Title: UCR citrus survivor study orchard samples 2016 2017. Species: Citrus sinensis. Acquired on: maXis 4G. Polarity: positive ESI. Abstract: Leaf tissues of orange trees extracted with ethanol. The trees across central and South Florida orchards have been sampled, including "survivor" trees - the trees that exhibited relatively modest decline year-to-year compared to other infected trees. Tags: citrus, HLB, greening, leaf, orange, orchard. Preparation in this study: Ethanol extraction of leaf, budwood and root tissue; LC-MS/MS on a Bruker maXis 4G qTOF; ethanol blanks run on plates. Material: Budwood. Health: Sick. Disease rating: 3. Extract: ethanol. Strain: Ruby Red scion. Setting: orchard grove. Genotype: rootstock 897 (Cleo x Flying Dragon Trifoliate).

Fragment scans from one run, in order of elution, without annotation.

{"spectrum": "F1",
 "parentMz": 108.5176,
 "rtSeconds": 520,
 "masses": [77.502,87.007,89.508,96.011,97.514,98.512,105.012],
 "heights": [10,37,10,34,9,100,10]}

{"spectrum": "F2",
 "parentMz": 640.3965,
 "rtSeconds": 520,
 "masses": [243.027,302.159,302.245,303.248,304.255,361.144,362.139,364.216,379.142,620.549],
 "heights": [3,2,100,17,3,14,3,3,3,2]}

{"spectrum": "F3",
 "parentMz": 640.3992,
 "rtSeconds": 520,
 "masses": [173.083,206.234,302.067,302.246,303.250,322.147,361.137,380.167,497.748,580.220],
 "heights": [8,6,8,100,25,6,22,6,8,6]}

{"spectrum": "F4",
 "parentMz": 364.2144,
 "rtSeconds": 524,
 "masses": [103.027,113.118,163.070,165.035,226.930,263.240,296.162,315.884,336.220,364.217],
 "heights": [14,16,13,15,12,12,12,13,100,70]}

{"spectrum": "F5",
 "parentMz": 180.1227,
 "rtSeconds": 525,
 "masses": [80.948,138.101,143.975,155.975,157.935,163.114,164.083,168.802,177.094,178.118],
 "heights": [65,85,62,50,59,65,38,68,32,100]}

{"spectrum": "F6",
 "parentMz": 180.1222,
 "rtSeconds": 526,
 "masses": [137.019,139.971,141.022,154.981,158.968,168.802,169.117,178.123],
 "heights": [44,36,49,31,58,22,100,95]}

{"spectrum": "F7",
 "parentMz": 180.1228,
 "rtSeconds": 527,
 "masses": [83.052,116.004,131.065,155.931,162.010,169.120,173.188,174.958,177.931,178.121],
 "heights": [23,14,24,16,20,44,18,10,14,100]}

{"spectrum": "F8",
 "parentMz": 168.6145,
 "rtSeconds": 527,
 "masses": [84.957,109.102,128.961,135.116,144.982,149.007,151.107,167.085],
 "heights": [42,42,49,40,40,42,47,100]}

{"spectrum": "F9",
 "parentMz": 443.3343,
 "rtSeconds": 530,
 "masses": [160.985,183.042,282.060,314.271,328.080,378.203,400.786,423.274,425.323,443.333],
 "heights": [8,11,7,8,10,8,10,9,7,100]}

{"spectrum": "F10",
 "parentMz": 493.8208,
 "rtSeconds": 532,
 "masses": [164.055,185.164,280.970,302.696,308.686,377.268,423.229,432.871,467.248,493.824],
 "heights": [6,5,5,5,6,5,6,6,6,100]}

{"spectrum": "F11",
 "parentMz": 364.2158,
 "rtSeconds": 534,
 "masses": [122.057,224.086,302.244,308.173,318.364,324.749,334.217,336.222,337.218,364.213],
 "heights": [11,12,15,12,13,14,14,100,12,71]}

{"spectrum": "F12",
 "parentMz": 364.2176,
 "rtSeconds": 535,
 "masses": [222.042,284.150,302.250,318.213,332.204,335.188,336.218,343.222,344.743,364.216],
 "heights": [10,9,9,11,10,17,63,9,10,100]}

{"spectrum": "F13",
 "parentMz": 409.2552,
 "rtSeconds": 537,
 "masses": [169.048,202.025,242.222,271.191,303.152,303.221,344.210,367.191,375.137,409.255],
 "heights": [15,9,13,12,11,11,9,10,18,100]}

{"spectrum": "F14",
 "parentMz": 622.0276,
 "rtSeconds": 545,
 "masses": [186.967,230.933,288.928,331.951,365.122,393.978,423.785,540.000,619.386,622.024],
 "heights": [7,7,9,9,7,20,12,10,8,100]}

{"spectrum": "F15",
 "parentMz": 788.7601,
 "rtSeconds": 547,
 "masses": [278.246,279.250,280.251,293.249,402.871,403.868,530.998,531.491,533.503,534.510],
 "heights": [100,18,2,3,3,2,5,3,13,9]}

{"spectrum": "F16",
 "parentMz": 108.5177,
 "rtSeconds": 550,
 "masses": [87.004,95.513,96.009,97.497,97.514,97.670,98.014,98.513,105.519,108.518],
 "heights": [27,5,11,4,10,5,4,100,4,4]}

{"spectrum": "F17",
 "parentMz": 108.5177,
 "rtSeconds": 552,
 "masses": [78.001,87.004,96.010,98.014],
 "heights": [55,100,29,26]}

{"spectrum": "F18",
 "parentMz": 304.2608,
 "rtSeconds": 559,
 "masses": [171.120,188.131,198.882,236.909,238.883,239.093,260.902,281.877,302.242,304.263],
 "heights": [5,11,6,5,7,6,5,7,5,100]}

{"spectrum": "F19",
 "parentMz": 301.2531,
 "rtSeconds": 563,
 "masses": [100.074,157.025,188.136,197.994,248.241,265.256,282.245,282.280,283.283,301.255],
 "heights": [5,5,5,4,5,10,5,59,21,100]}

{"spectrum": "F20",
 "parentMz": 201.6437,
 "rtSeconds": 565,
 "masses": [159.963,170.121,178.826,179.130,180.137,181.081,181.128,188.133,190.134,197.150],
 "heights": [27,55,30,65,31,38,69,91,100,39]}

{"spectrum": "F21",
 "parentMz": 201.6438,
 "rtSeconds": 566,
 "masses": [114.975,147.090,156.986,177.964,179.131,184.069,187.065,188.127,192.911,197.135],
 "heights": [70,64,66,94,100,52,52,90,56,84]}

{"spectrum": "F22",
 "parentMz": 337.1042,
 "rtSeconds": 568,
 "masses": [85.101,111.125,162.910,168.873,202.059,203.032,282.281,323.239,335.239,337.104],
 "heights": [7,10,10,7,9,7,7,7,7,100]}

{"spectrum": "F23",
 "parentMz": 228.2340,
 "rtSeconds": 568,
 "masses": [84.087,90.973,107.950,158.964,175.121,186.954,186.979,203.125,204.971,228.233],
 "heights": [9,6,6,6,7,8,5,8,6,100]}

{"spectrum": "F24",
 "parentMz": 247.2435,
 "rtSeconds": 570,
 "masses": [93.066,107.085,121.099,123.119,135.118,136.124,163.144,177.160,212.844,247.242],
 "heights": [10,8,13,8,12,9,19,11,10,100]}

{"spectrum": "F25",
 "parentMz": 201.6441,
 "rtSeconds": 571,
 "masses": [170.121,173.047,178.805,178.847,179.131,181.136,188.134,190.138,199.148,200.143],
 "heights": [19,14,15,16,49,30,100,18,28,14]}

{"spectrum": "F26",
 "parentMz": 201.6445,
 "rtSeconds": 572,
 "masses": [123.105,177.045,178.827,179.130,184.067,186.957,188.136,190.138,197.137,200.084],
 "heights": [18,16,20,69,24,16,56,100,32,25]}

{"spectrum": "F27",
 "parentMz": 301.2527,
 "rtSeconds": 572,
 "masses": [81.071,97.103,135.115,149.131,248.242,265.255,282.279,283.286,284.291,301.253],
 "heights": [5,5,5,5,4,6,61,17,5,100]}

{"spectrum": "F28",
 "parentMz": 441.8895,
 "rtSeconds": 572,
 "masses": [85.103,179.128,301.254,301.755,304.259,310.257,312.270,378.215,400.194,441.887],
 "heights": [5,6,100,39,12,10,7,5,5,52]}

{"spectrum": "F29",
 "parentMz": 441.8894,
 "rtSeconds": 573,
 "masses": [179.131,282.274,301.256,301.753,302.254,304.256,337.216,416.272,423.217,441.887],
 "heights": [5,13,100,22,10,6,6,6,5,60]}

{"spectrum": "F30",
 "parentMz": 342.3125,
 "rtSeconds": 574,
 "masses": [97.103,135.124,149.134,163.147,247.242,282.278,301.254,301.757,310.253,322.265],
 "heights": [10,8,8,9,9,100,92,47,16,12]}

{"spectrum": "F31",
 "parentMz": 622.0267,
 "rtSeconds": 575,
 "masses": [255.135,274.946,337.106,337.166,338.166,339.165,340.169,373.965,540.013,622.030],
 "heights": [5,7,9,16,6,10,6,5,5,100]}

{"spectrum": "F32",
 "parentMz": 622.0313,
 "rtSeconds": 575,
 "masses": [165.045,178.042,185.948,331.954,337.105,337.162,338.112,349.968,619.368,622.026],
 "heights": [4,6,4,6,22,8,13,7,5,100]}

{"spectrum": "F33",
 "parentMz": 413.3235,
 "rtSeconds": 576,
 "masses": [163.979,173.998,251.129,271.124,338.236,358.368,373.021,375.759,391.182,413.324],
 "heights": [4,4,5,5,10,5,7,5,5,100]}

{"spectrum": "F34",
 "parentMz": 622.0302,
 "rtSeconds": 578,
 "masses": [166.962,207.954,269.935,337.105,338.108,473.548,477.991,494.000,540.001,622.028],
 "heights": [6,5,11,22,10,6,8,7,16,100]}

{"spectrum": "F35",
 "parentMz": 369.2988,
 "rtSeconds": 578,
 "masses": [129.056,200.003,201.045,208.934,277.860,299.059,314.050,342.806,346.070,369.297],
 "heights": [8,9,10,9,7,11,8,9,6,100]}

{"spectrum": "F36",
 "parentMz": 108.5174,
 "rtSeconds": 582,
 "masses": [85.008,89.008,97.990,100.011,105.017],
 "heights": [84,77,90,100,90]}

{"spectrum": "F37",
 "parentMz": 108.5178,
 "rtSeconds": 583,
 "masses": [87.005,95.011,96.011,98.014,105.998],
 "heights": [100,58,27,42,32]}

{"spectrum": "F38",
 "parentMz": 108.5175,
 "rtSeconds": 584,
 "masses": [78.000,83.996,86.949,87.006,96.010,98.011,99.016,107.015],
 "heights": [29,12,15,43,24,100,28,45]}

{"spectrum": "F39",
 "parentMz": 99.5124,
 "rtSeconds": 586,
 "masses": [79.018,88.004,88.023,96.007,97.011,98.006],
 "heights": [27,100,30,17,88,24]}

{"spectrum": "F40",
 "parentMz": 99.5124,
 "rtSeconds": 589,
 "masses": [88.003,97.009],
 "heights": [79,100]}

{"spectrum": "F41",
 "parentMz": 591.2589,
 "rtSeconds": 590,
 "masses": [373.786,445.242,457.242,487.189,487.237,488.249,513.737,532.247,589.265,591.262],
 "heights": [5,7,6,6,7,9,5,8,6,100]}

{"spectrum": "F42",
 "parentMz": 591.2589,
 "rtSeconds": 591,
 "masses": [446.209,447.220,461.234,487.245,488.248,505.223,533.256,534.262,589.250,591.263],
 "heights": [9,9,7,12,9,14,26,9,14,100]}

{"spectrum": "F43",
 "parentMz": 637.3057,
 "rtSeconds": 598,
 "masses": [147.115,337.028,393.090,394.091,469.110,525.179,526.185,581.247,582.245,637.304],
 "heights": [8,30,30,7,11,15,8,71,25,100]}

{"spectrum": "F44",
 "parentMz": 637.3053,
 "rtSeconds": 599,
 "masses": [147.117,163.017,239.048,337.027,393.086,525.172,581.153,581.244,582.238,637.306],
 "heights": [8,8,9,15,25,20,6,51,15,100]}

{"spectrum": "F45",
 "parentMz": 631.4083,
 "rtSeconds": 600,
 "masses": [169.085,187.095,241.215,242.215,245.141,373.186,427.304,428.302,431.228,613.394],
 "heights": [6,19,100,10,32,13,9,7,22,21]}

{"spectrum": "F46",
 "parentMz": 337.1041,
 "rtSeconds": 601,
 "masses": [195.175,197.930,215.944,230.083,241.215,259.205,306.889,318.081,332.082,335.186],
 "heights": [53,39,42,45,74,53,51,36,56,100]}

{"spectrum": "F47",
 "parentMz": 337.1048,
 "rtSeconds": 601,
 "masses": [85.100,145.023,185.013,195.873,203.019,204.027,245.140,299.120,335.184,337.102],
 "heights": [10,16,29,11,22,13,11,13,68,100]}

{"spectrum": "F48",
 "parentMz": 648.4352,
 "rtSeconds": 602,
 "masses": [187.096,227.130,241.216,242.225,245.143,373.176,413.179,427.305,449.298,648.430],
 "heights": [19,17,100,16,23,20,16,28,15,37]}

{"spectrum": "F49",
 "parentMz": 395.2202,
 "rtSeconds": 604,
 "masses": [177.006,189.006,191.022,209.084,331.173,349.188,367.200,369.194,372.205,373.215],
 "heights": [35,36,41,48,30,57,100,32,81,49]}

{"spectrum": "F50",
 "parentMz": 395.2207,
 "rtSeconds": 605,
 "masses": [144.993,177.006,189.005,310.170,313.166,349.184,367.198,369.198,372.205,393.297],
 "heights": [23,21,43,19,32,45,100,33,44,21]}

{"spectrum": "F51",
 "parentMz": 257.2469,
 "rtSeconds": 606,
 "masses": [83.084,85.106,97.066,151.143,157.118,192.912,215.886,233.899,235.895,251.907],
 "heights": [53,78,67,62,58,58,69,100,60,89]}

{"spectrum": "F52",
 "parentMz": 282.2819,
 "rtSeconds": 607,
 "masses": [80.941,135.123,136.123,210.883,211.930,233.913,236.883,258.892,261.889,277.920],
 "heights": [53,81,47,53,55,91,60,62,100,53]}

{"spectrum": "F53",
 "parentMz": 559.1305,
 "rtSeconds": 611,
 "masses": [223.061,224.060,225.061,226.043,227.045,299.061,301.056,357.064,373.101,559.129],
 "heights": [7,4,5,6,4,4,5,6,24,100]}

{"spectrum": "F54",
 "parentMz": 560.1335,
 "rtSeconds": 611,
 "masses": [223.062,227.043,229.022,256.260,358.064,371.112,373.096,374.096,375.092,560.132],
 "heights": [7,8,6,5,8,4,5,12,4,100]}

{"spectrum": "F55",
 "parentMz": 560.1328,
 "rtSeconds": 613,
 "masses": [225.055,226.058,227.026,302.062,358.066,359.065,373.105,374.093,375.095,560.132],
 "heights": [5,8,5,5,6,6,11,11,6,100]}

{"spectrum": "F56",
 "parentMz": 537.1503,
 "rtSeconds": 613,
 "masses": [223.064,225.043,267.000,285.010,297.081,299.063,355.071,356.074,371.100,372.099],
 "heights": [96,68,33,52,37,52,79,33,100,40]}

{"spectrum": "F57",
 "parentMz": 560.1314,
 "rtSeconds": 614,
 "masses": [227.074,256.262,277.124,302.036,306.286,349.684,358.068,372.109,373.102,560.132],
 "heights": [26,36,35,31,26,26,31,41,38,100]}

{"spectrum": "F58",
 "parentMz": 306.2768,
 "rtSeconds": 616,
 "masses": [97.857,165.096,200.856,202.857,221.905,244.953,246.183,273.109,295.023,306.273],
 "heights": [7,9,9,10,7,10,7,8,7,100]}

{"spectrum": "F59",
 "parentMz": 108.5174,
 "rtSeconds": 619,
 "masses": [87.004,88.004,96.007,97.008,98.012,105.015,106.015,107.010],
 "heights": [32,25,30,21,100,28,22,21]}

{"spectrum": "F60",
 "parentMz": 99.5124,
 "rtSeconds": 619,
 "masses": [74.937,87.003,96.009,97.010],
 "heights": [35,24,18,100]}

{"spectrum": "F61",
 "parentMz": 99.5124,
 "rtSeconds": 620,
 "masses": [74.936,88.003,90.949,96.010,97.009],
 "heights": [22,60,22,86,100]}

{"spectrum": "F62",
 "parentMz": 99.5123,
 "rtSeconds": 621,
 "masses": [87.002,88.005,88.027,88.093,89.070,90.008,92.949,97.010,98.008],
 "heights": [27,21,10,9,14,10,7,100,18]}

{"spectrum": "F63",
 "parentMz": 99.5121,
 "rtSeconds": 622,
 "masses": [88.000,97.009,97.510,99.512],
 "heights": [48,100,16,80]}

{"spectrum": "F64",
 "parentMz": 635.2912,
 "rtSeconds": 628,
 "masses": [162.912,347.158,434.761,460.195,474.194,494.135,519.183,547.268,575.266,635.295],
 "heights": [17,13,13,13,15,18,14,15,16,100]}

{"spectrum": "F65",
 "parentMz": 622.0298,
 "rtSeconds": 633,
 "masses": [97.068,275.271,293.285,310.311,311.312,312.317,622.027],
 "heights": [2,5,9,100,31,2,31]}

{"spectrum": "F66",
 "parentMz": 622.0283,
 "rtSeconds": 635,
 "masses": [128.108,248.816,293.288,310.311,311.317,312.318,477.988,540.009,542.211,622.027],
 "heights": [6,5,13,92,9,7,7,5,5,100]}

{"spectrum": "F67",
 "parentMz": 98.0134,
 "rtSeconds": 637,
 "masses": [80.944,86.992,87.009,87.994,93.956,96.009],
 "heights": [60,47,100,60,51,56]}

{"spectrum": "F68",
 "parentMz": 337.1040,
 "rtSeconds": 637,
 "masses": [143.123,156.142,269.862,272.827,276.868,277.301,297.931,310.911,312.884,318.909],
 "heights": [79,75,93,89,68,86,79,75,89,100]}

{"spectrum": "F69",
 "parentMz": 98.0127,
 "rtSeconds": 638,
 "masses": [79.002,88.003,98.016],
 "heights": [89,100,95]}

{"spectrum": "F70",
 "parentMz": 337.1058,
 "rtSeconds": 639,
 "masses": [98.069,123.119,137.135,210.890,240.227,254.868,277.168,288.879,308.860,337.108],
 "heights": [10,10,8,8,8,10,10,9,8,100]}

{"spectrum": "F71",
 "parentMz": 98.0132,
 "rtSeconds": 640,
 "masses": [86.509,88.003],
 "heights": [100,45]}

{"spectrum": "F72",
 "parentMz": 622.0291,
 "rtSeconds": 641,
 "masses": [245.936,265.907,274.935,289.941,291.940,311.327,425.172,463.520,540.012,622.027],
 "heights": [5,5,11,7,6,5,5,5,8,100]}

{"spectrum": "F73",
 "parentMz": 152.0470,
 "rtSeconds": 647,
 "masses": [112.073,135.932,142.949,148.985,152.049],
 "heights": [10,6,5,10,100]}

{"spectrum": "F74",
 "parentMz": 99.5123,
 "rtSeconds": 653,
 "masses": [82.064,89.001,93.003,93.947,97.010],
 "heights": [19,15,28,15,100]}

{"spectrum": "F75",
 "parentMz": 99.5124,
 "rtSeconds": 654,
 "masses": [83.046,83.087,83.990,88.005,97.009],
 "heights": [22,19,28,79,100]}

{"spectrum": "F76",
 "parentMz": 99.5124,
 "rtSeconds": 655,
 "masses": [83.997,88.004,96.013,97.010,98.009],
 "heights": [16,30,13,100,30]}

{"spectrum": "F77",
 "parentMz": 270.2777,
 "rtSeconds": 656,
 "masses": [83.085,93.071,112.117,117.959,220.901,253.878,253.931,268.089,268.302,270.282],
 "heights": [7,9,10,8,6,6,5,4,6,100]}

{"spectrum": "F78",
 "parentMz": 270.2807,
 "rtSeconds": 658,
 "masses": [148.021,186.021,199.118,226.262,228.226,232.885,270.281],
 "heights": [8,9,8,10,11,8,100]}

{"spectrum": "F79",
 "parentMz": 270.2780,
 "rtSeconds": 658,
 "masses": [84.082,112.106,125.130,152.104,191.106,227.909,251.198,252.268,268.254,270.276],
 "heights": [5,6,8,7,8,6,7,7,5,100]}

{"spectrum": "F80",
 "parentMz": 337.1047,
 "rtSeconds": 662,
 "masses": [97.102,111.115,217.078,254.247,260.987,309.890,313.837,317.174,319.278,337.105],
 "heights": [4,4,5,5,5,5,5,5,5,100]}

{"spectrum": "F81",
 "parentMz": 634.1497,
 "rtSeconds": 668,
 "masses": [287.007,299.064,300.063,301.061,356.076,357.067,359.065,372.096,373.103,634.154],
 "heights": [13,12,9,7,8,9,6,10,24,100]}

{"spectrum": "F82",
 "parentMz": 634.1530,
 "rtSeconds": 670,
 "masses": [268.997,278.198,355.071,357.070,360.041,372.079,374.114,453.741,631.768,634.160],
 "heights": [34,30,42,59,32,35,32,33,34,100]}

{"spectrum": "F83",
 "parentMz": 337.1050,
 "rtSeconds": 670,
 "masses": [82.072,97.105,173.127,187.903,215.109,288.854,312.953,334.908,335.263,337.106],
 "heights": [10,10,9,9,9,8,8,8,8,100]}

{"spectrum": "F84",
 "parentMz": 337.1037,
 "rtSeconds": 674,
 "masses": [173.918,184.172,236.874,237.073,243.032,276.080,308.896,333.226,335.310,337.102],
 "heights": [9,5,11,10,8,9,8,6,18,100]}

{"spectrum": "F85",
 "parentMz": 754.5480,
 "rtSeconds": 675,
 "masses": [184.048,184.072,206.016,417.674,500.322,501.325,510.295,666.941,688.689,754.542],
 "heights": [1,12,1,1,1,1,1,1,2,100]}

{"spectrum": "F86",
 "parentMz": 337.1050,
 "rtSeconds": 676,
 "masses": [95.090,97.103,172.923,190.903,214.872,251.912,268.258,326.917,335.302,337.104],
 "heights": [11,10,6,5,4,5,9,5,32,100]}

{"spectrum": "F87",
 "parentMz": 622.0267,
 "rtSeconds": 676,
 "masses": [227.932,247.869,247.942,312.326,313.330,429.228,460.089,540.001,558.013,622.030],
 "heights": [5,5,8,69,16,5,5,13,7,100]}

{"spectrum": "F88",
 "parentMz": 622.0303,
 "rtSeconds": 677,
 "masses": [312.327,313.334,431.193,446.207,460.229,461.229,533.256,561.290,562.295,622.028],
 "heights": [51,10,12,10,30,23,15,35,20,100]}

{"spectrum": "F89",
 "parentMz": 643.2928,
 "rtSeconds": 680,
 "masses": [304.157,309.058,376.752,384.799,511.700,521.258,604.771,625.320,640.904,643.295],
 "heights": [4,4,5,4,5,4,4,4,5,100]}

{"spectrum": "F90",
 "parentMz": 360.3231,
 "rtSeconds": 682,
 "masses": [135.966,231.018,289.095,289.133,308.902,330.765,331.824,338.812,344.825,360.321],
 "heights": [8,7,7,8,8,8,8,7,7,100]}

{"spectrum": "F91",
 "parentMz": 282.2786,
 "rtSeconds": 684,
 "masses": [83.089,100.078,168.174,210.045,215.888,228.899,251.912,259.896,261.892,282.279],
 "heights": [29,16,16,15,15,15,29,15,36,100]}

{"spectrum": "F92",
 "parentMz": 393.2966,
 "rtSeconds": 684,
 "masses": [109.102,112.118,113.129,121.036,149.023,150.030,167.036,242.852,391.286,393.297],
 "heights": [15,4,4,4,100,9,20,4,4,15]}

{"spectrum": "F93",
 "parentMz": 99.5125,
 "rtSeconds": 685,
 "masses": [74.937,88.006,89.004,97.010,98.007],
 "heights": [12,88,20,100,52]}

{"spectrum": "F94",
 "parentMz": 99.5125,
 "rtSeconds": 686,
 "masses": [82.062,88.003,88.999,97.010,98.008],
 "heights": [6,17,14,100,10]}

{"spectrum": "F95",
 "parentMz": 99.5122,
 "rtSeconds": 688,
 "masses": [88.005,97.009,98.005],
 "heights": [46,100,38]}

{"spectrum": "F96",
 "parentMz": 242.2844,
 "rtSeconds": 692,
 "masses": [156.054,177.116,180.066,209.857,213.085,217.903,220.868,242.286],
 "heights": [15,8,5,12,8,8,10,100]}

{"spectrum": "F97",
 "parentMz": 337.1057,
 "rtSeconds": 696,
 "masses": [100.071,156.141,190.914,191.885,210.111,262.259,274.083,291.901,292.141,337.103],
 "heights": [12,11,11,10,13,16,9,14,16,100]}

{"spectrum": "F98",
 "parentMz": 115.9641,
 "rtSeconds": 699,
 "masses": [74.937,92.948,115.962],
 "heights": [42,7,100]}

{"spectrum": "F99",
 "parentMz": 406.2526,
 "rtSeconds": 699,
 "masses": [85.029,97.028,127.040,317.190,385.738,386.245,387.236,394.744,395.239,395.746],
 "heights": [21,26,23,20,100,31,23,41,26,61]}

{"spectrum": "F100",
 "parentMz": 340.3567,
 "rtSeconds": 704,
 "masses": [88.077,100.077,123.131,225.263,279.168,303.152,322.317,338.106,338.337,340.358],
 "heights": [3,3,3,2,3,2,3,3,10,100]}

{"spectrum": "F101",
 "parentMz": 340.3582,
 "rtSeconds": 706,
 "masses": [85.100,121.100,125.133,149.128,162.911,225.980,248.990,338.110,338.341,340.357],
 "heights": [2,2,2,2,3,2,2,3,13,100]}

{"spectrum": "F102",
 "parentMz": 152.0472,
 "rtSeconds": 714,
 "masses": [96.082,110.074,111.020,111.090,116.971,136.100,152.048],
 "heights": [19,16,12,13,13,17,100]}

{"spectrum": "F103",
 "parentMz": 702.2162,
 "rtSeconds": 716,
 "masses": [223.065,262.252,285.007,299.062,355.071,371.100,429.088,445.119,446.131,573.486],
 "heights": [31,40,28,38,75,100,53,66,28,65]}

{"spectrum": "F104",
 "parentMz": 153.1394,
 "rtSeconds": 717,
 "masses": [88.003,95.085,110.070,111.118,125.089,132.995,135.061,153.139],
 "heights": [9,8,5,6,6,6,9,100]}

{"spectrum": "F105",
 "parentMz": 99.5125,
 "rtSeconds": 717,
 "masses": [88.003,97.009,99.513],
 "heights": [11,100,35]}

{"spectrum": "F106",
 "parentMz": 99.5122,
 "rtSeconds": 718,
 "masses": [76.929,88.004,89.969,97.007,98.009],
 "heights": [32,78,58,72,100]}

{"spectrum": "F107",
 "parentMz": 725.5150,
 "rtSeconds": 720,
 "masses": [188.152,263.239,337.255,445.282,597.468,599.506,600.509,710.586,717.984,722.539],
 "heights": [7,12,10,9,13,100,35,12,8,15]}

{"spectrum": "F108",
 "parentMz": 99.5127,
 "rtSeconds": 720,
 "masses": [78.992,87.986,88.004,97.009,98.009],
 "heights": [21,30,67,100,55]}

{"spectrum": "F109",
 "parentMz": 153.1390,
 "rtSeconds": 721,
 "masses": [97.075,110.073,116.967,124.086,125.067,125.081,125.107,138.114,142.972,153.140],
 "heights": [5,10,3,12,8,6,8,7,8,100]}

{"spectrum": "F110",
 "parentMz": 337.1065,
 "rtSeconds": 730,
 "masses": [97.061,140.146,158.994,159.980,190.907,224.121,256.926,277.273,284.245,337.106],
 "heights": [8,7,9,6,7,6,7,7,7,100]}

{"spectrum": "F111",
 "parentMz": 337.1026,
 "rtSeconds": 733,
 "masses": [116.976,140.066,192.142,220.010,272.878,285.141,293.221,298.858,321.977,337.107],
 "heights": [9,6,5,6,5,6,5,5,8,100]}

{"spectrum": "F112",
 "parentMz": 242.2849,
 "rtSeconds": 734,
 "masses": [116.971,158.966,159.052,163.114,196.938,198.226,202.104,220.954,231.913,242.286],
 "heights": [12,11,11,13,13,12,21,11,12,100]}

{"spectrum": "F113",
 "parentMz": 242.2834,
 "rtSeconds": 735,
 "masses": [90.975,121.104,125.097,133.976,160.953,171.036,173.081,198.100,220.881,242.287],
 "heights": [7,12,13,7,9,8,7,9,6,100]}

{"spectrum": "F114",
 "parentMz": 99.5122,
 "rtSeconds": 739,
 "masses": [84.947,87.985,88.004,96.925,97.009],
 "heights": [15,20,48,9,100]}

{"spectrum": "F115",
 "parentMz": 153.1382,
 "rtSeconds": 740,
 "masses": [95.084,99.133,112.085,115.961,135.926,153.138],
 "heights": [12,13,10,6,8,100]}

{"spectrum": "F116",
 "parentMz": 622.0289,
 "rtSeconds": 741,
 "masses": [190.904,224.979,267.933,411.986,480.537,540.009,573.341,619.385,619.487,622.025],
 "heights": [12,10,6,7,11,9,6,8,7,100]}

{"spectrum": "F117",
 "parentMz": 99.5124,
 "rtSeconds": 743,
 "masses": [88.004,97.009,98.007],
 "heights": [77,100,84]}

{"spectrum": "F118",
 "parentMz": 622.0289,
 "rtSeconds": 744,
 "masses": [161.037,190.904,243.949,247.927,284.816,540.009,558.027,586.638,619.372,622.030],
 "heights": [5,9,6,8,8,6,7,5,11,100]}
